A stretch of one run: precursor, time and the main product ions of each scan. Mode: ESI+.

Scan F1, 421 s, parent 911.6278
Top (over 50%):
911.6277
Mid (5 to 20%):
907.5979; 908.5997
Low (up to 5%):
309.2765; 907.6737; 908.6710; 909.6002

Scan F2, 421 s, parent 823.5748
Top (over 50%):
823.5753
Low (up to 5%):
283.2632; 819.5501; 819.6297; 820.5510; 820.6343; 821.5526

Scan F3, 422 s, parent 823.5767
Top (over 50%):
823.5765
Low (up to 5%):
819.5422; 819.6274; 820.5526; 820.6308; 820.9865; 821.5040; 821.5585; 821.9931

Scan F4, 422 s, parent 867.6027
Top (over 50%):
867.6016
Low (up to 5%):
133.0842; 863.5700; 863.6445; 864.5790; 864.6479; 865.5322; 865.5838

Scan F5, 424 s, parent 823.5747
Top (over 50%):
823.5745
Mid (5 to 20%):
819.5460
Low (up to 5%):
819.6196; 820.5442; 820.6207; 821.5612

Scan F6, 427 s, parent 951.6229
Top (over 50%):
951.6221
Low (up to 5%):
89.0589; 133.0855; 177.1096; 275.2028; 309.2857; 310.2805; 669.3748; 889.6524; 890.6563; 947.6741; 948.6526

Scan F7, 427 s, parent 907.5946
Top (over 50%):
907.5950
Low (up to 5%):
85.1012; 89.0602; 133.0860; 141.1628; 177.1121; 285.2755; 309.2770; 310.2795; 625.3334; 845.6196; 903.6298; 904.6442; 905.5836

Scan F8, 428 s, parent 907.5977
Top (over 50%):
907.5958
Low (up to 5%):
89.0595; 133.0853; 177.1131; 221.1387; 309.2791; 310.2867; 323.2693; 903.5370; 903.6390; 904.6085; 904.6553

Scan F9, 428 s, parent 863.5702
Top (over 50%):
863.5701
Low (up to 5%):
89.0592; 133.0849; 177.1124; 215.1260; 309.2769; 310.2870; 315.2917; 581.3126; 695.3759; 801.5920; 860.5173; 861.5573; 861.6399

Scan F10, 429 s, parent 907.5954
Top (over 50%):
907.5963
Low (up to 5%):
89.0598; 133.0884; 177.1118; 271.2649; 309.2769; 625.3359; 626.3510; 845.6273; 903.5958; 903.6475; 904.6693; 905.6607

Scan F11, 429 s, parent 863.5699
Top (over 50%):
863.5709
Low (up to 5%):
89.0596; 99.1180; 133.0841; 147.1058; 309.2806; 310.2859; 311.2811; 581.3168; 859.5570; 859.6104; 860.0264; 860.6287; 861.5319

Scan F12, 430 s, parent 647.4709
Top (over 50%):
647.4707
Low (up to 5%):
89.0603; 133.0856; 177.1127; 309.2802; 644.4361; 644.5284; 645.4504

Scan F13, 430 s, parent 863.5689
Top (over 50%):
863.5700
Low (up to 5%):
85.1004; 89.0602; 99.1185; 133.0854; 177.1154; 183.2069; 257.2455; 309.2846; 310.2830; 581.3254; 801.5959; 859.6220; 861.6332

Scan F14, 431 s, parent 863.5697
Top (over 50%):
863.5700
Low (up to 5%):
89.0591; 99.1148; 133.0837; 177.1116; 271.2672; 309.2773; 310.2856; 315.2943; 581.3097; 859.5576; 859.6392; 860.6301; 861.5767

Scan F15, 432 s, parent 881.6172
Top (over 50%):
881.6170
Mid (5 to 20%):
877.5479
Low (up to 5%):
133.0858; 177.1124; 309.2792; 310.2781; 819.5511; 877.6559; 878.0682; 878.5533; 878.6654; 879.4908; 879.5667; 879.6228

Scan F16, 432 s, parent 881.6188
Top (over 50%):
881.6178
Low (up to 5%):
133.0863; 309.2786; 311.2874; 819.5364; 823.5770; 877.4975; 877.5453; 877.6711; 878.4945; 878.5489; 878.6486; 879.5480; 879.6073

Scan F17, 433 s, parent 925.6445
Top (over 50%):
925.6426
Mid (5 to 20%):
921.5691
Low (up to 5%):
89.0593; 133.0840; 215.1278; 309.2804; 863.5455; 919.0634; 921.6974; 922.0037; 922.5728; 922.7068; 923.5782; 923.6265

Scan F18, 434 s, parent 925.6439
Top (over 50%):
925.6433
Low (up to 5%):
199.1319; 309.2808; 323.2622; 867.6229; 921.5363; 921.5851; 921.6820; 921.9979; 922.5192; 922.5628; 922.6894; 923.5594; 923.6149

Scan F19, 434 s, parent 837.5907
Top (over 50%):
837.5903
Low (up to 5%):
215.1274; 283.2641; 309.2792; 651.5342; 833.5198; 833.6319; 834.0042; 834.5018; 834.5323; 834.5757; 834.6413; 835.5220; 835.5717

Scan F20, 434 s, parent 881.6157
Top (over 50%):
881.6172
Low (up to 5%):
89.0599; 215.1303; 309.2781; 819.5410; 823.5733; 877.5501; 877.6665; 878.4902; 878.5564; 879.6110

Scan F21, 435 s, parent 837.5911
Top (over 50%):
837.5907
Low (up to 5%):
283.2681; 309.2805; 651.5340; 833.5219; 833.6305; 834.0358; 834.4495; 834.5178; 834.6347; 835.4838; 835.5286; 835.5688; 835.6354

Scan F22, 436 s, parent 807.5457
Top (over 50%):
807.5464
Low (up to 5%):
89.0542; 184.0716; 283.2643; 284.2641; 309.2784; 551.3058; 731.5452; 803.5099; 803.5919; 804.5095; 804.5908; 805.0239; 805.4994

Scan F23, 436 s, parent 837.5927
Top (over 50%):
837.5901
Low (up to 5%):
89.0593; 133.0877; 283.2620; 309.2808; 309.3098; 833.4814; 833.5426; 833.6260; 834.0258; 834.4996; 834.5416; 834.6323; 835.5493

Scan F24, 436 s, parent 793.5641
Top (over 50%):
793.5630
Low (up to 5%):
215.1286; 283.2653; 309.2836; 789.4960; 789.6121; 790.0137; 790.4968; 790.6158; 791.0055; 791.4939; 791.5491

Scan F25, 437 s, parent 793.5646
Top (over 50%):
793.5638
Low (up to 5%):
215.1287; 283.2610; 309.2765; 789.4962; 789.6127; 790.0034; 790.4801; 790.6234; 791.4748; 791.6181; 791.9965

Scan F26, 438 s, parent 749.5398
Top (over 50%):
749.5385
Low (up to 5%):
89.0589; 143.1025; 215.1255; 283.2654; 309.2780; 745.5008; 746.0010; 746.4587; 746.5948; 746.9790; 747.4625; 747.5109; 747.9410

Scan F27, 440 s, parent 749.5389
Top (over 50%):
749.5371
Low (up to 5%):
89.0607; 133.0866; 201.1132; 215.1241; 309.2824; 310.2801; 311.2883; 745.4898; 745.9795; 746.4695; 746.9618; 747.4348; 747.4659

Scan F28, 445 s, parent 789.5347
Top (over 50%):
789.5331
Low (up to 5%):
89.0611; 133.0866; 309.2783; 310.2830; 329.3036; 507.2727; 508.2842; 771.5878; 785.5687; 785.6036; 786.5817; 787.5087; 787.5879

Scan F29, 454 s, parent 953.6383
Top (over 50%):
953.6405
Low (up to 5%):
215.1271; 311.2945; 312.2980; 497.3494; 523.3621; 669.3646; 949.6096; 949.6758; 950.5784; 950.6411; 951.5972; 951.6197; 952.0744

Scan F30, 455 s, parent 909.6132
Top (over 50%):
909.6149
Low (up to 5%):
177.1142; 309.2807; 311.2919; 312.3041; 625.3500; 888.6331; 905.6401; 905.7059; 906.0856; 906.5677; 906.6462; 907.5842; 908.0801

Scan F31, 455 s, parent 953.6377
Top (over 50%):
953.6390
Low (up to 5%):
177.1096; 309.2757; 311.2915; 312.3039; 523.3517; 669.3731; 949.5980; 949.6913; 950.6304; 950.6722; 950.9543; 951.5975; 951.6841

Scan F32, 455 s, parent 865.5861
Top (over 50%):
865.5858
Mid (5 to 20%):
863.5509; 864.0551
Low (up to 5%):
199.1341; 283.2613; 309.2784; 310.2797; 311.2933; 581.3087; 671.4347; 861.5560; 861.6382; 862.5645; 863.0381

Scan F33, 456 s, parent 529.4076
Top (over 50%):
526.3791; 529.4070
Mid (5 to 20%):
527.3832
Low (up to 5%):
311.2963

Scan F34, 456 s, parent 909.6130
Top (over 50%):
909.6140
Low (up to 5%):
310.2811; 311.2953; 523.3680; 625.3480; 626.3323; 905.5756; 905.6520; 905.7099; 906.5467; 906.6008; 906.6766; 907.6100; 908.0708

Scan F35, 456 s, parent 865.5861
Top (over 50%):
865.5872
Mid (5 to 20%):
863.5585
Low (up to 5%):
137.1328; 283.2600; 309.2787; 311.2994; 437.3190; 469.2888; 581.3198; 861.5508; 862.5334; 862.6238; 863.8738; 864.0486

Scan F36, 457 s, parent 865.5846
Top (over 50%):
865.5861
Mid (5 to 20%):
863.5516; 864.0552
Low (up to 5%):
121.0998; 133.0886; 309.2827; 311.2962; 312.2975; 581.3156; 861.5432; 861.6416; 862.5544; 862.6252; 863.0330

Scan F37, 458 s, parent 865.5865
Top (over 50%):
865.5854
Mid (5 to 20%):
863.5485; 864.0510
Low (up to 5%):
309.2837; 310.2896; 311.2914; 581.3176; 861.5639; 861.6285; 861.9962; 862.5292; 862.5871; 862.6409; 863.0203

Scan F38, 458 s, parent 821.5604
Top (over 50%):
821.5613
Mid (5 to 20%):
819.5320; 820.0238
Low (up to 5%):
89.0606; 133.0858; 177.1217; 199.1350; 309.2810; 817.5127; 817.6083; 818.0380; 818.5255; 818.9827; 819.0240

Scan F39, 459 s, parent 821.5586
Top (over 50%):
821.5615
Mid (5 to 20%):
819.5305; 820.0291
Low (up to 5%):
133.0835; 191.1819; 215.1305; 277.2211; 283.2636; 309.2775; 311.2976; 537.2819; 817.5344; 818.5223; 819.0143

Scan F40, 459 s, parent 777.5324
Top (over 50%):
777.5328
High (20 to 50%):
775.5013; 776.0023
Mid (5 to 20%):
309.2775
Low (up to 5%):
184.0763; 215.1283; 283.2691; 310.2839; 311.2925; 323.2578; 773.5125; 773.9874; 774.4860; 775.0032

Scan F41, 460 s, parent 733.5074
Top (over 50%):
733.5078
Mid (5 to 20%):
309.2775; 731.4748; 731.9760
Low (up to 5%):
213.1097; 215.1280; 283.2628; 310.2839; 311.2965; 312.2986; 449.2264; 481.2587; 730.4720; 730.9700

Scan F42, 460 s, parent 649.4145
Top (over 50%):
646.4590; 649.4189
High (20 to 50%):
311.2927; 647.4636
Mid (5 to 20%):
89.0587; 117.0911; 175.1358; 177.1186; 184.0722; 283.2661; 645.4617; 645.9025; 646.9316
Low (up to 5%):
204.1529

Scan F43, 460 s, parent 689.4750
Top (over 50%):
689.4836
Mid (5 to 20%):
309.2757; 310.2834; 311.2964; 686.4455; 686.9382; 687.4489; 687.4946
Low (up to 5%):
109.1001; 199.1334; 200.1343; 215.1285; 687.9205; 687.9565

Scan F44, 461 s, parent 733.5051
Top (over 50%):
733.5069
High (20 to 50%):
731.4720
Mid (5 to 20%):
309.2779; 731.9765
Low (up to 5%):
89.0620; 171.1373; 283.2581; 310.2841; 311.2918; 321.2436; 449.2353; 729.9719; 730.4664; 730.9729

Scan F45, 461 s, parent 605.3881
Top (over 50%):
605.3898
High (20 to 50%):
311.2919; 602.4329
Mid (5 to 20%):
602.3788; 602.9050; 603.3776; 603.4350
Low (up to 5%):
177.1081; 185.1179; 199.1322; 219.1191; 312.2984; 594.4036; 601.4298

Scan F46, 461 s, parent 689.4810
Top (over 50%):
689.4812
High (20 to 50%):
687.4503
Mid (5 to 20%):
309.2772; 311.2921; 686.4533; 686.9417; 687.9544
Low (up to 5%):
199.1330; 215.1292; 277.2150; 283.2607; 685.7601; 685.9315; 686.0939

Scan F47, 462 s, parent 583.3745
Top (over 50%):
583.3752
High (20 to 50%):
311.2944
Mid (5 to 20%):
89.0587; 177.1117; 312.2953; 580.3897; 581.3578; 581.4204
Low (up to 5%):
133.0849; 135.1171; 199.0969; 563.3702; 579.8986; 581.8608

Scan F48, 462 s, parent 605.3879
Top (over 50%):
605.3908
High (20 to 50%):
602.4358; 603.4363
Mid (5 to 20%):
90.0659; 133.0852; 215.1257; 311.2943; 594.3995; 601.4349; 602.3810; 602.9026; 603.3698
Low (up to 5%):
309.2840; 601.8767

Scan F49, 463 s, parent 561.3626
Top (over 50%):
561.3649
High (20 to 50%):
311.2945
Mid (5 to 20%):
558.3652; 558.4082; 559.3467; 559.4082
Low (up to 5%):
81.0698; 89.0564; 133.0836; 175.1293; 309.2776; 312.2973; 506.3872; 541.4692

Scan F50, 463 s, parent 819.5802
Top (over 50%):
819.5775
High (20 to 50%):
815.5113; 816.0096
Mid (5 to 20%):
133.0830; 215.1311; 309.2818; 311.2953; 816.5026; 816.6401; 817.0112; 817.5010; 817.9857
Low (up to 5%):
216.1328; 817.6160

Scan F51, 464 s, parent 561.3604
Top (over 50%):
561.3617
Mid (5 to 20%):
133.0878; 309.2778; 311.2957; 558.4138; 559.3777; 559.4213
Low (up to 5%):
89.0572; 177.1151; 282.2921; 283.2677; 307.2753; 312.2982; 349.2650

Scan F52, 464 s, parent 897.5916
Top (over 50%):
897.5907
High (20 to 50%):
895.6339
Mid (5 to 20%):
893.5938; 894.5867
Low (up to 5%):
89.0592; 171.1384; 215.1262; 309.2816; 311.2967; 894.0358; 894.5200; 894.6440; 895.0372; 895.9288

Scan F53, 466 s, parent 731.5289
Top (over 50%):
731.5253
High (20 to 50%):
727.9512
Mid (5 to 20%):
133.0851; 215.1268; 309.2778; 311.2961; 727.4657; 728.4521; 728.9566; 729.4329; 729.4901
Low (up to 5%):
89.0622; 310.2859; 312.2960

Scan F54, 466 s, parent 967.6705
Top (over 50%):
967.6578
Low (up to 5%):
89.0608; 107.0738; 227.2026; 309.2793; 311.2978; 312.2986; 952.6412; 963.6286; 963.7034; 964.6166; 964.6826; 965.5280; 965.6143

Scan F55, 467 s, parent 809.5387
Top (over 50%):
807.5783; 809.5375
Mid (5 to 20%):
184.0731; 805.5176; 806.5234
Low (up to 5%):
133.0831; 177.1113; 199.1338; 309.2727; 311.2984; 312.2946; 806.0129; 807.0278

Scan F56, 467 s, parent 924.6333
Top (over 50%):
924.6315
Mid (5 to 20%):
921.5961
Low (up to 5%):
227.2002; 228.2053; 309.2751; 311.2944; 639.3511; 920.6047; 920.6730; 922.0007; 922.0744; 922.6104; 923.0712

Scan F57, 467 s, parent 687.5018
Top (over 50%):
687.5013
Mid (5 to 20%):
117.0921; 175.1343; 186.1195; 311.2949; 312.2977; 683.9244; 684.4360; 684.9387; 685.4392
Low (up to 5%):
99.0792; 133.0878; 283.2655; 685.9073

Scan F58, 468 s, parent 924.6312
Top (over 50%):
924.6310
Low (up to 5%):
227.1979; 309.2777; 311.2935; 920.5911; 920.6694; 921.6157; 922.0109; 922.0603; 922.5551; 922.6062; 922.6579; 923.0840

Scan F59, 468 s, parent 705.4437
Top (over 50%):
705.4403
High (20 to 50%):
311.2952; 703.4583; 703.4949
Mid (5 to 20%):
125.0976; 184.0730; 215.1280; 283.2659; 309.2800; 312.2934; 540.4663; 701.9273; 702.4261
Low (up to 5%):
541.4778

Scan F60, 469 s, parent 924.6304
Top (over 50%):
924.6310
Mid (5 to 20%):
227.1980; 921.5954; 922.0013
Low (up to 5%):
89.0595; 228.2058; 283.2659; 309.2892; 311.2968; 639.3638; 920.5912; 920.6677; 922.5648; 922.6080

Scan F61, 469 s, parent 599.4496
Top (over 50%):
599.4498
Mid (5 to 20%):
597.3763; 597.7098
Low (up to 5%):
133.0823; 157.0906; 199.1365; 310.2794; 319.1749; 347.1710; 581.4012; 596.0306; 596.8837; 597.7871; 597.8862

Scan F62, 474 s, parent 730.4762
Top (over 50%):
730.4780
Mid (5 to 20%):
89.0615; 311.2963; 312.2985; 727.9972; 728.5005
Low (up to 5%):
133.0878; 177.1145; 243.1508; 309.2778; 313.3044; 719.4828; 719.9847; 728.5988

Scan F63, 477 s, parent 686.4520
Top (over 50%):
686.4482
Mid (5 to 20%):
311.2987; 312.3012; 683.9747; 684.4699
Low (up to 5%):
89.0616; 133.0851; 199.1302; 265.1685; 309.2772; 313.3015; 341.3392; 675.4531; 683.4956

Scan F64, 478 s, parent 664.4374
Top (over 50%):
661.4759; 664.4354
High (20 to 50%):
660.4731; 662.4755
Mid (5 to 20%):
661.9679
Low (up to 5%):
89.0591; 133.0838; 653.4395

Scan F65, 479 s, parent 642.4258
Top (over 50%):
642.4229
Mid (5 to 20%):
639.9450; 640.4490
Low (up to 5%):
89.0595; 133.0828; 166.0882; 177.1104; 188.1043; 311.2944; 312.2997; 631.9382; 639.3952; 639.4399; 640.4044

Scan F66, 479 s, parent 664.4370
Top (over 50%):
661.4775; 664.4373
High (20 to 50%):
660.4730
Mid (5 to 20%):
661.9595; 662.4747
Low (up to 5%):
80.0548; 89.0616; 133.0866; 177.1126; 184.0794; 221.1373; 653.4457; 653.9494; 662.9062

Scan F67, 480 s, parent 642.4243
Top (over 50%):
642.4235
Mid (5 to 20%):
133.0871; 639.9486; 640.4478
Low (up to 5%):
89.0593; 177.1125; 199.1360; 221.1354; 227.1298; 254.1373; 312.2972; 631.4456; 631.9353; 639.4431

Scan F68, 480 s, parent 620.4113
Top (over 50%):
620.4116
High (20 to 50%):
540.0059; 617.4483
Mid (5 to 20%):
247.9327; 287.9481; 331.9502; 393.9698; 413.9780; 475.9933; 477.9881; 558.0170; 616.4443; 618.4361
Low (up to 5%):
455.9887

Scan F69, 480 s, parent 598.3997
Top (over 50%):
598.3983
Low (up to 5%):
89.0610; 133.0853; 177.1123; 199.1258; 221.1379; 232.1328; 276.1523; 312.2970; 587.4105; 587.9218; 595.3924; 595.9221; 596.4224

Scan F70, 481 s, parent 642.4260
Top (over 50%):
642.4253
Mid (5 to 20%):
177.1136; 639.9454; 640.4471
Low (up to 5%):
89.0609; 133.0874; 166.0903; 232.1339; 254.1423; 311.2982; 358.2743; 631.4306; 632.4179; 639.4564

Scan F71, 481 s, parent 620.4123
Top (over 50%):
620.4115
High (20 to 50%):
540.0051
Mid (5 to 20%):
245.9382; 246.9199; 289.9444; 331.9532; 351.9594; 393.9725; 455.9886; 475.9917; 477.9901; 558.0154; 617.4554; 618.4354

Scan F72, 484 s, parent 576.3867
Top (over 50%):
576.3841
Low (up to 5%):
89.0585; 133.0856; 177.1104; 199.1269; 254.1410; 337.3038; 439.2542; 565.3907; 565.8855; 566.3980; 573.4202; 573.9054; 574.4070

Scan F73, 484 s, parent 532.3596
Top (over 50%):
532.3585
Low (up to 5%):
89.0605; 117.0899; 133.0882; 173.1541; 175.1320; 188.1021; 210.1198; 221.1419; 395.2214; 521.3714; 521.8686; 529.4028; 530.3824

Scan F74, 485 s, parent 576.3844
Top (over 50%):
576.3845
Low (up to 5%):
133.0879; 177.1103; 210.1160; 336.2646; 371.2271; 439.2652; 440.2673; 565.3995; 566.3915; 573.4277; 573.9053; 574.3694; 574.4092

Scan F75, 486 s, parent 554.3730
Top (over 50%):
554.3750
Low (up to 5%):
85.1023; 89.0609; 133.0840; 155.0992; 177.1143; 314.2387; 341.3411; 417.2346; 543.3806; 544.3821; 551.3909; 552.3660; 552.3942

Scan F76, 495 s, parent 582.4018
Top (over 50%):
582.4030
Low (up to 5%):
115.1134; 173.1531; 209.1173; 283.2823; 291.1357; 301.2224; 309.2774; 421.2429; 571.4019; 579.4076; 579.4957; 580.3794; 580.4355

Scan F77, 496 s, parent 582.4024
Top (over 50%):
582.4030
Low (up to 5%):
115.1119; 117.0874; 175.1377; 185.1317; 214.1541; 231.1937; 243.1753; 271.2209; 409.3494; 571.9244; 579.3814; 579.4964; 580.8832

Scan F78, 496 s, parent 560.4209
Top (over 50%):
117.0919; 557.4454
High (20 to 50%):
115.1129; 173.1524; 175.1312; 281.2921; 558.4451
Mid (5 to 20%):
108.0872; 115.0755; 173.0606; 233.1739; 282.2947; 367.2571; 557.3679

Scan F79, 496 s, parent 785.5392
Top (over 50%):
785.5355
Mid (5 to 20%):
309.2831; 781.4767; 781.9836; 782.4912; 783.5185
Low (up to 5%):
133.0828; 215.1295; 311.2919; 781.5250; 782.5720; 782.9965; 783.8692; 784.0190

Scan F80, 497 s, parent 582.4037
Top (over 50%):
582.4020
Mid (5 to 20%):
173.1528
Low (up to 5%):
89.0604; 133.0849; 177.1160; 214.1576; 221.1411; 243.1732; 272.1981; 327.2046; 579.3840; 579.4862; 580.3821; 580.4775

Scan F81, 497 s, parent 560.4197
Top (over 50%):
557.4388
High (20 to 50%):
558.4406
Mid (5 to 20%):
115.1113; 117.0916; 173.1559; 175.1348; 233.1761
Low (up to 5%):
116.1187; 234.1657; 281.2919; 282.2744; 282.3004; 292.2215; 307.1866

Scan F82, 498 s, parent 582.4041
Top (over 50%):
582.4034
Mid (5 to 20%):
133.0853; 579.4834
Low (up to 5%):
85.0989; 89.0585; 115.1118; 117.0940; 177.1117; 214.1548; 221.1388; 327.1989; 579.4168; 580.4250; 580.4844

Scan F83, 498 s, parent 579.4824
Top (over 50%):
89.0586; 115.1148; 133.0833; 177.1115; 214.1546; 243.1757; 327.2046; 577.3937; 579.4864
High (20 to 50%):
97.1025; 171.1071; 189.1086; 439.2499; 491.4531

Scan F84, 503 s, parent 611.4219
Top (over 50%):
611.4249
Mid (5 to 20%):
227.2016; 608.3856; 608.4323; 608.8803; 609.3749; 609.4456
Low (up to 5%):
81.0342; 173.1576; 214.1640; 593.5013; 607.9243; 609.5807; 609.8912

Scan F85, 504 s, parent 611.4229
Top (over 50%):
611.4246
Mid (5 to 20%):
608.3875; 608.8868; 609.3873; 609.4326
Low (up to 5%):
115.1125; 173.1518; 214.1561; 227.2023; 371.3639; 423.3622; 607.9099; 608.9501; 609.8813

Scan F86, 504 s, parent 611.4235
Top (over 50%):
611.4233
Mid (5 to 20%):
608.3849; 608.8840
Low (up to 5%):
115.1109; 185.1336; 214.1542; 227.2005; 231.1944; 272.1963; 467.3625; 609.3914; 609.4405; 609.5982; 609.9019

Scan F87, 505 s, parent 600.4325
Top (over 50%):
115.1109; 173.1548; 214.1548
High (20 to 50%):
81.0312; 117.0892; 185.1357; 227.1984; 231.1951; 243.1744
Mid (5 to 20%):
116.1144; 118.0946; 301.2237; 429.2897; 597.4513

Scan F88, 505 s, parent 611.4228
Top (over 50%):
611.4245
Low (up to 5%):
115.1120; 173.1556; 185.1341; 214.1570; 227.2016; 243.1744; 272.1982; 608.3838; 608.8870; 608.9409; 609.3975; 609.4379; 609.9009

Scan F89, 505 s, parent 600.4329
Top (over 50%):
173.1544; 185.1342; 214.1551
High (20 to 50%):
81.0323; 115.1115; 117.0897; 231.1951; 243.1767; 272.1936
Mid (5 to 20%):
175.1332; 227.1977; 233.1733; 289.2345; 369.2617

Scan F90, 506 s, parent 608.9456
Top (over 50%):
173.1544; 214.1594; 227.2074; 605.4389; 606.3739; 606.4188; 607.4343
High (20 to 50%):
171.1136; 272.1924; 310.3069; 371.3630; 423.3657; 607.3795; 608.9520

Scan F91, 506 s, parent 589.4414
Top (over 50%):
117.0904; 173.1519
High (20 to 50%):
115.1119; 175.1336; 233.1733; 586.3661; 589.4438
Mid (5 to 20%):
101.0948; 115.0740; 174.1539; 227.1997; 291.2188; 586.8809; 587.3878
